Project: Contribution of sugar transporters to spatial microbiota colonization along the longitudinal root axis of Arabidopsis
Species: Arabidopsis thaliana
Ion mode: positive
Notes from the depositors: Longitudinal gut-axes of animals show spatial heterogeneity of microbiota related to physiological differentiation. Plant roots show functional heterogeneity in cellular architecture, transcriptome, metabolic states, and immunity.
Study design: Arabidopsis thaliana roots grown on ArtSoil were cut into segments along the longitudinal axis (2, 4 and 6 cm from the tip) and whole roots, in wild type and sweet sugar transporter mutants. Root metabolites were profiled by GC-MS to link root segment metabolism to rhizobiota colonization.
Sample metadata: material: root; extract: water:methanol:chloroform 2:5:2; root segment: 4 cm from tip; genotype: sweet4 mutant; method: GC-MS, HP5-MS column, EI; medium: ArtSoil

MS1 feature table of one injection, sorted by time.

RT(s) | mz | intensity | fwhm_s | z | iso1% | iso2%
830 | 121.0 | 1.5e3 | 3 | - | - | -
830 | 120.0 | 1.5e3 | 2 | - | - | -
830 | 93.0 | 1.3e3 | 5 | - | - | -
830 | 156.0 | 1.9e3 | 2 | - | - | -
831 | 128.0 | 7.4e3 | 2 | - | - | -
831 | 244.1 | 6.7e3 | 2 | 1 | 28 | 14
831 | 258.1 | 4.1e3 | 2 | 1 | 26 | 22
831 | 172.0 | 2.3e3 | 2 | - | - | -
831 | 276.1 | 2.2e3 | 3 | 1 | 29 | 23
831 | 218.1 | 2.1e3 | 2 | - | - | -
831 | 154.0 | 1.4e3 | 2 | - | - | -
831 | 392.2 | 4.5e3 | 3 | 1 | 38 | -
831 | 89.0 | 2.0e3 | 4 | - | - | -
831 | 302.1 | 3.6e3 | 4 | 1 | 31 | 22
832 | 189.0 | 1.7e3 | 4 | - | - | -
832 | 205.0 | 3.9e3 | 3 | - | - | -
832 | 206.0 | 1.8e3 | 2 | - | - | -
832 | 255.0 | 1.6e3 | 2 | - | - | -
833 | 295.1 | 5.1e3 | 2 | - | - | -
833 | 403.0 | 3.0e3 | 2 | 1 | 32 | 17
833 | 264.9 | 1.9e3 | 2 | - | - | -
833 | 296.0 | 1.8e3 | 2 | - | - | -
833 | 384.9 | 1.5e3 | 2 | 1 | 38 | -
833 | 297.0 | 1.3e3 | 2 | - | - | -
833 | 401.0 | 9.7e3 | 2 | 1 | 35 | -
833 | 267.0 | 5.7e3 | 2 | 1 | 26 | 21
833 | 325.0 | 5.0e3 | 2 | 1 | 33 | -
833 | 475.0 | 4.4e3 | 2 | 1 | 48 | 29
833 | 326.9 | 3.1e3 | 2 | 1 | 33 | -
833 | 415.0 | 2.5e3 | 2 | 1 | 37 | 30
833 | 489.0 | 1.8e3 | 2 | - | - | -
833 | 249.0 | 1.6e3 | 2 | 1 | 29 | -
833 | 224.1 | 1.5e3 | 3 | - | - | -
833 | 413.0 | 1.5e3 | 2 | 1 | 35 | -
833 | 460.9 | 1.4e3 | 2 | - | - | -
834 | 459.0 | 4.0e3 | 2 | - | - | -
834 | 460.0 | 2.0e3 | 2 | - | - | -
834 | 279.0 | 1.3e3 | 2 | 1 | 32 | -
834 | 399.0 | 1.3e3 | 2 | - | - | -
834 | 338.9 | 1.3e3 | 2 | 1 | 35 | -
834 | 118.0 | 2.2e3 | 3 | - | - | -
835 | 255.0 | 1.5e3 | 2 | - | - | -
835 | 315.0 | 1.3e3 | 2 | - | - | -
835 | 246.1 | 4.1e3 | 1 | 1 | 22 | 16
835 | 299.0 | 3.0e3 | 2 | 1 | 30 | 17
835 | 270.0 | 2.8e3 | 1 | 1 | 31 | -
835 | 227.0 | 2.0e3 | 2 | - | - | -
835 | 230.0 | 1.7e3 | 2 | - | - | -
835 | 101.9 | 1.4e3 | 2 | - | - | -
836 | 305.1 | 2.7e3 | 2 | - | - | -
837 | 139.9 | 1.4e3 | 2 | - | - | -
837 | 193.0 | 3.5e3 | 2 | 1 | 22 | -
837 | 355.0 | 1.3e3 | 2 | - | - | -
838 | 370.1 | 1.8e3 | 2 | - | - | -
838 | 343.1 | 2.1e3 | 2 | 1 | 34 | -
838 | 174.0 | 1.4e3 | 3 | - | - | -
838 | 142.0 | 2.2e3 | 3 | - | - | -
838 | 191.1 | 1.1e4 | 2 | 1 | 20 | -
839 | 217.1 | 6.4e3 | 4 | - | - | -
839 | 218.0 | 2.2e3 | 4 | - | - | -
840 | 157.0 | 2.3e3 | 3 | - | - | -
840 | 292.1 | 2.4e3 | 2 | - | - | -
840 | 333.0 | 4.2e3 | 2 | 1 | 33 | 18
840 | 259.0 | 2.1e3 | 3 | - | - | -
840 | 219.0 | 1.8e3 | 4 | - | - | -
840 | 67.0 | 3.0e3 | 3 | - | - | -
840 | 306.1 | 2.5e3 | 2 | - | - | -
840 | 319.1 | 2.4e3 | 3 | - | - | -
840 | 184.0 | 2.1e3 | 3 | - | - | -
840 | 190.1 | 1.6e3 | 2 | - | - | -
840 | 99.0 | 1.4e3 | 3 | - | - | -
841 | 211.0 | 1.2e4 | 2 | 1 | 16 | 17
841 | 133.0 | 7.6e3 | 3 | - | - | -
841 | 305.1 | 6.5e3 | 2 | - | - | -
841 | 221.1 | 5.9e3 | 3 | 1 | 23 | 17
841 | 129.0 | 5.7e3 | 2 | - | - | -
841 | 115.0 | 2.9e3 | 3 | - | - | -
841 | 229.0 | 2.5e3 | 2 | - | - | -
841 | 189.0 | 2.0e3 | 5 | - | - | -
841 | 116.0 | 1.8e3 | 3 | - | - | -
841 | 245.0 | 1.6e3 | 2 | - | - | -
841 | 307.1 | 1.4e3 | 3 | - | - | -
841 | 392.0 | 1.4e3 | 2 | 1 | 35 | 22
841 | 171.0 | 1.3e3 | 3 | - | - | -
841 | 465.2 | 9.4e3 | 2 | 1 | 41 | 22
841 | 183.0 | 8.7e3 | 2 | - | - | -
841 | 257.1 | 7.4e3 | 2 | 1 | 28 | -
841 | 143.0 | 2.5e3 | 3 | - | - | -
841 | 285.0 | 2.5e3 | 2 | - | - | -
841 | 185.0 | 2.5e3 | 2 | - | - | -
841 | 303.1 | 2.0e3 | 2 | - | - | -
841 | 215.0 | 2.0e3 | 2 | - | - | -
841 | 301.0 | 1.9e3 | 2 | 1 | 33 | -
841 | 231.0 | 4.3e3 | 2 | 1 | 28 | -
844 | 242.2 | 3.0e3 | 2 | - | - | -
845 | 83.0 | 1.4e3 | 2 | - | - | -
845 | 132.0 | 8.8e3 | 2 | - | - | -
845 | 129.0 | 6.4e3 | 2 | - | - | -
845 | 160.1 | 5.9e3 | 2 | 1 | 17 | 8
845 | 145.0 | 4.9e3 | 2 | - | - | -
845 | 116.0 | 2.4e3 | 3 | - | - | -
845 | 346.2 | 2.1e3 | 2 | - | - | -
845 | 257.1 | 1.8e3 | 2 | - | - | -
845 | 98.0 | 1.4e3 | 2 | - | - | -
845 | 201.0 | 1.8e3 | 2 | - | - | -
845 | 262.0 | 1.7e3 | 2 | - | - | -
845 | 300.1 | 1.4e3 | 2 | - | - | -
846 | 217.1 | 8.4e3 | 2 | - | - | -
846 | 218.1 | 2.9e3 | 3 | - | - | -
846 | 118.1 | 9.3e3 | 3 | - | - | -
846 | 179.0 | 2.5e3 | 3 | - | - | -
846 | 91.0 | 2.0e3 | 4 | - | - | -
846 | 178.0 | 1.4e3 | 2 | - | - | -
846 | 204.0 | 2.3e3 | 4 | - | - | -
846 | 119.0 | 2.3e3 | 4 | - | - | -
846 | 209.1 | 7.2e3 | 2 | 1 | 23 | -
846 | 224.1 | 6.9e3 | 3 | 1 | 23 | 12
846 | 194.1 | 2.4e3 | 3 | - | - | -
846 | 219.0 | 2.2e3 | 3 | - | - | -
847 | 193.0 | 1.7e3 | 3 | - | - | -
847 | 231.0 | 1.3e3 | 4 | - | - | -
847 | 189.0 | 1.7e3 | 5 | - | - | -
847 | 254.1 | 1.4e3 | 2 | - | - | -
847 | 333.1 | 5.2e3 | 2 | 1 | 34 | 17
847 | 305.1 | 2.0e3 | 3 | - | - | -
847 | 293.1 | 1.8e3 | 2 | - | - | -
847 | 292.1 | 5.1e3 | 2 | - | - | -
853 | 146.0 | 2.4e3 | 2 | - | - | -
853 | 254.1 | 1.3e3 | 2 | - | - | -
855 | 379.1 | 1.3e3 | 2 | 1 | 38 | 24
856 | 146.1 | 3.5e3 | 8 | - | - | -
857 | 204.0 | 2.9e3 | 3 | - | - | -
857 | 218.1 | 2.1e3 | 5 | - | - | -
857 | 103.0 | 6.4e3 | 6 | - | - | -
857 | 176.0 | 1.4e3 | 2 | - | - | -
857 | 129.0 | 5.4e3 | 3 | - | - | -
857 | 117.0 | 4.7e3 | 4 | - | - | -
857 | 231.0 | 2.4e3 | 3 | 1 | 26 | -
857 | 189.0 | 2.2e3 | 3 | - | - | -
857 | 316.1 | 1.0e4 | 2 | 1 | 28 | 16
857 | 133.0 | 8.8e3 | 3 | - | - | -
857 | 89.0 | 3.1e3 | 3 | - | - | -
857 | 191.0 | 2.8e3 | 5 | - | - | -
857 | 143.0 | 2.4e3 | 2 | - | - | -
857 | 101.0 | 2.3e3 | 4 | - | - | -
857 | 116.0 | 2.2e3 | 3 | - | - | -
857 | 205.0 | 2.7e3 | 3 | - | - | -
857 | 200.0 | 1.8e3 | 2 | - | - | -
857 | 190.0 | 1.6e3 | 2 | - | - | -
857 | 172.0 | 1.6e3 | 3 | - | - | -
859 | 275.1 | 1.5e3 | 2 | - | - | -
860 | 210.9 | 1.3e3 | 2 | - | - | -
861 | 257.0 | 1.8e3 | 4 | - | - | -
862 | 264.1 | 6.8e3 | 2 | 1 | 30 | 10
862 | 279.1 | 2.2e3 | 2 | 1 | 29 | -
863 | 221.1 | 8.0e3 | 2 | - | - | -
863 | 281.0 | 3.6e3 | 2 | 1 | 29 | 18
863 | 222.0 | 2.2e3 | 2 | - | - | -
863 | 369.1 | 1.4e3 | 2 | 1 | 34 | 25
863 | 223.0 | 1.4e3 | 2 | 1 | 26 | -
863 | 295.1 | 3.4e3 | 2 | 1 | 29 | 15
863 | 242.0 | 2.7e3 | 2 | - | - | -
863 | 219.0 | 2.4e3 | 8 | - | - | -
863 | 271.1 | 2.0e3 | 2 | - | - | -
863 | 159.0 | 1.8e3 | 2 | - | - | -
864 | 217.1 | 6.4e3 | 3 | - | - | -
864 | 335.1 | 3.7e3 | 2 | 1 | 31 | 27
864 | 243.0 | 2.6e3 | 2 | - | - | -
864 | 307.1 | 2.0e3 | 2 | 1 | 23 | -
866 | 327.0 | 8.2e3 | 2 | - | - | -
866 | 156.0 | 4.4e3 | 2 | - | - | -
866 | 343.0 | 2.1e3 | 2 | - | - | -
866 | 249.0 | 1.9e3 | 2 | - | - | -
866 | 253.0 | 1.7e3 | 2 | 1 | 30 | -
866 | 405.1 | 7.0e3 | 2 | - | - | -
866 | 328.0 | 3.2e3 | 2 | - | - | -
866 | 329.0 | 2.1e3 | 2 | 1 | 23 | -
866 | 407.0 | 1.7e3 | 2 | 1 | 29 | -
866 | 406.1 | 3.5e3 | 2 | - | - | -
866 | 146.1 | 2.6e3 | 4 | - | - | -
867 | 228.1 | 6.7e3 | 1 | 1 | 23 | 12
867 | 213.0 | 3.0e3 | 2 | 1 | 21 | -
869 | 146.1 | 2.6e3 | 2 | - | - | -
870 | 316.0 | 2.6e3 | 2 | 1 | 28 | -
872 | 214.0 | 1.3e3 | 2 | - | - | -
872 | 204.1 | 7.5e3 | 2 | - | - | -
872 | 129.0 | 6.7e3 | 2 | - | - | -
872 | 89.0 | 4.7e3 | 2 | - | - | -
872 | 190.0 | 3.0e3 | 2 | - | - | -
872 | 231.1 | 3.0e3 | 2 | - | - | -
872 | 230.0 | 1.8e3 | 2 | - | - | -
872 | 319.1 | 1.3e3 | 2 | - | - | -
872 | 205.1 | 1.2e4 | 2 | - | - | -
872 | 189.0 | 1.1e4 | 2 | - | - | -
872 | 364.2 | 9.7e3 | 2 | 1 | 33 | 15
872 | 117.0 | 8.7e3 | 2 | - | - | -
872 | 191.1 | 7.0e3 | 2 | 1 | 20 | -
872 | 173.0 | 5.4e3 | 3 | - | - | -
872 | 172.1 | 5.3e3 | 2 | - | - | -
872 | 263.1 | 4.1e3 | 2 | - | - | -
